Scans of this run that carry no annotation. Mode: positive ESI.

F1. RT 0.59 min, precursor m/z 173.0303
- 97.0077 (2.5)
- 99.0033 (10.3)
- 109.1013 (2.2)
- 119.9510 (2.7)
- 122.0193 (55.8)
- 131.9511 (2.2)
- 132.0036 (14.3)
- 149.9411 (2.9)
- 149.9615 (6.7)
- 150.0143 (100.0)
- 167.9721 (3.9)
- 173.0304 (2.2)

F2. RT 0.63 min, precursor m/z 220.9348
- 80.9481 (2.2)
- 82.9452 (2.7)
- 90.9768 (100.0)
- 93.0700 (2.5)
- 95.0493 (2.4)
- 95.0856 (2.8)
- 105.0700 (4.5)
- 107.0858 (2.4)
- 119.0856 (3.8)
- 120.8785 (2.2)
- 121.1011 (2.5)
- 133.0650 (2.3)
- 133.1015 (3.1)
- 147.0808 (2.7)
- 147.1167 (2.7)
- 151.0757 (2.4)
- 161.0599 (5.4)
- 161.0962 (3.7)
- 161.1323 (4.0)
- 174.9855 (4.8)
- 175.0755 (4.7)
- 175.1122 (4.2)
- 175.1484 (2.3)
- 179.0701 (2.6)
- 203.0699 (5.0)
- 203.1071 (4.6)
- 203.1434 (3.0)
- 203.1798 (2.4)

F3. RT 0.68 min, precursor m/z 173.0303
- 81.0701 (3.1)
- 90.9033 (18.6)
- 95.0856 (2.7)
- 97.0076 (2.3)
- 99.0033 (9.9)
- 105.9349 (2.5)
- 108.9140 (2.0)
- 109.0649 (2.4)
- 109.1013 (6.6)
- 113.9637 (2.4)
- 122.0194 (52.9)
- 123.9453 (3.1)
- 127.0755 (3.7)
- 128.9508 (6.7)
- 131.9299 (12.3)
- 132.0037 (13.1)
- 145.0651 (3.2)
- 146.9615 (7.3)
- 149.9406 (53.5)
- 149.9611 (4.1)
- 150.0143 (100.0)
- 167.9512 (6.0)
- 167.9718 (2.3)
- 173.0305 (2.7)

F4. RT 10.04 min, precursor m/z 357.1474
- 81.0703 (0.6)
- 189.0561 (0.6)
- 296.2940 (0.6)
- 339.2327 (0.9)
- 357.1478 (100.0)

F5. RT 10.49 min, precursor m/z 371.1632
- 81.0699 (0.7)
- 83.0858 (0.5)
- 91.0577 (0.7)
- 95.0857 (1.0)
- 97.1014 (0.6)
- 109.1014 (0.9)
- 121.1013 (0.8)
- 123.1169 (0.6)
- 133.1014 (0.6)
- 285.0099 (1.0)
- 310.3107 (1.1)
- 326.3329 (1.2)
- 371.1635 (100.0)

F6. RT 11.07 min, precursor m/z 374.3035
- 95.0856 (3.0)
- 121.8906 (1.8)
- 136.0869 (1.9)
- 326.3424 (2.3)
- 356.2957 (2.2)
- 374.3003 (100.0)

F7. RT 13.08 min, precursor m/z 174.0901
- 90.9768 (45.1)
- 91.9802 (10.4)
- 130.0397 (6.2)
- 130.0645 (5.7)
- 132.9874 (11.1)
- 133.0637 (22.1)
- 174.0909 (100.0)

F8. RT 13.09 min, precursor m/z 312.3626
- 85.1014 (0.7)
- 90.9768 (17.2)
- 107.9669 (14.9)
- 124.0871 (0.7)
- 148.0871 (0.5)
- 158.9644 (7.3)
- 163.1221 (0.6)
- 175.9547 (2.4)
- 184.8889 (0.6)
- 189.1136 (1.5)
- 226.9522 (1.2)
- 243.9419 (1.1)
- 271.1673 (1.0)
- 312.3628 (100.0)

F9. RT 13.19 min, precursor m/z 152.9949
- 79.9968 (6.3)
- 88.0044 (15.6)
- 88.9525 (21.6)
- 89.0021 (90.3)
- 95.0492 (3.4)
- 97.0096 (5.7)
- 98.0074 (35.2)
- 100.0144 (27.1)
- 101.0113 (12.4)
- 106.9631 (5.0)
- 109.0196 (2.8)
- 111.0204 (6.5)
- 111.0441 (2.7)
- 111.9684 (100.0)
- 112.0180 (47.5)
- 115.9642 (4.9)
- 117.9596 (21.9)
- 118.9676 (4.3)
- 129.9791 (45.2)
- 133.9746 (2.9)
- 135.9702 (13.5)
- 140.9756 (9.2)
- 152.9951 (12.0)

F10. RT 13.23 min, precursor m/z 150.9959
- 77.9990 (22.5)
- 87.0041 (100.0)
- 96.0093 (3.2)
- 99.0136 (3.9)
- 110.0201 (23.5)
- 113.9637 (53.1)
- 131.9743 (26.5)

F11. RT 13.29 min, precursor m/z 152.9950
- 79.9967 (3.9)
- 88.0044 (9.7)
- 88.9525 (21.2)
- 89.0021 (53.5)
- 93.0702 (2.5)
- 95.0493 (6.0)
- 97.0097 (4.2)
- 98.0074 (24.8)
- 100.0145 (16.0)
- 101.0110 (8.2)
- 106.9631 (5.0)
- 107.0858 (2.7)
- 109.0195 (2.3)
- 111.0204 (2.6)
- 111.0442 (4.4)
- 111.9685 (100.0)
- 112.0181 (22.5)
- 115.9641 (3.1)
- 117.9596 (13.4)
- 118.9678 (2.2)
- 125.0598 (2.3)
- 129.9791 (49.0)
- 135.9702 (8.7)
- 140.9756 (5.7)
- 152.9951 (9.3)

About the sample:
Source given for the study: environmental samples
Mass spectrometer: Q Exactive
Preparation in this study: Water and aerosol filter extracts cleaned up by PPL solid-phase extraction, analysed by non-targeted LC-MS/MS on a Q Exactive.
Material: aerosol filter extract
Dataset: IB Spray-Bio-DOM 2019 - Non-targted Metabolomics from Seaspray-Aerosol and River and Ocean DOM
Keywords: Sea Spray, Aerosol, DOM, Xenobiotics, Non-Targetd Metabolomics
